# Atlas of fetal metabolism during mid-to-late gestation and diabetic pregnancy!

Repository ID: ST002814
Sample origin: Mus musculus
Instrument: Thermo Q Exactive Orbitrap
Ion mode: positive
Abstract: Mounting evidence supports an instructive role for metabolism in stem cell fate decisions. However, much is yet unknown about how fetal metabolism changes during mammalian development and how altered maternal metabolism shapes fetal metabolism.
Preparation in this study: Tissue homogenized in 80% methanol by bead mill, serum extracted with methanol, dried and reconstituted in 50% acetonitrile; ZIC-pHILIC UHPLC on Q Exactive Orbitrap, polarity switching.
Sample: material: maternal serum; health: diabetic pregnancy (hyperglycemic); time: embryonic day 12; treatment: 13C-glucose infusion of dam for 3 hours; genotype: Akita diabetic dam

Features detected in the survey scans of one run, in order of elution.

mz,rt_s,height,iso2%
816.7812,1166,7.2e3,-
286.9270,1166,7.0e3,-
114.0549,1166,6.8e3,-
378.8779,1166,6.6e3,-
916.7382,1166,6.3e3,-
568.7827,1166,6.3e3,-
584.7553,1166,6.2e3,-
614.8133,1166,5.9e3,-
562.7754,1166,5.8e3,-
328.9084,1166,5.5e3,-
185.9228,1166,5.4e3,-
129.9565,1166,5.2e3,-
546.8014,1166,5.0e3,-
656.8045,1166,4.9e3,-
456.8517,1166,4.9e3,-
184.9464,1166,4.5e3,-
110.0600,1166,3.9e3,-
296.9168,1170,9.9e4,-
290.8828,1170,9.5e4,-
542.8546,1170,5.5e4,-
380.8986,1170,4.3e4,-
418.8544,1170,3.1e4,-
340.8803,1170,3.0e4,-
564.8363,1170,2.9e4,-
484.8931,1170,2.6e4,-
500.8671,1170,2.4e4,-
480.8545,1170,2.4e4,-
502.8363,1170,2.2e4,-
648.8182,1170,2.0e4,-
440.8363,1170,1.9e4,-
180.9633,1170,1.8e4,-
748.7740,1170,1.8e4,-
626.8363,1170,1.8e4,-
458.8724,1170,1.6e4,-
328.8789,1170,1.6e4,-
252.9272,1170,1.6e4,-
486.8626,1170,1.6e4,-
732.7999,1170,1.6e4,-
212.9349,1170,1.4e4,-
586.8181,1170,1.4e4,-
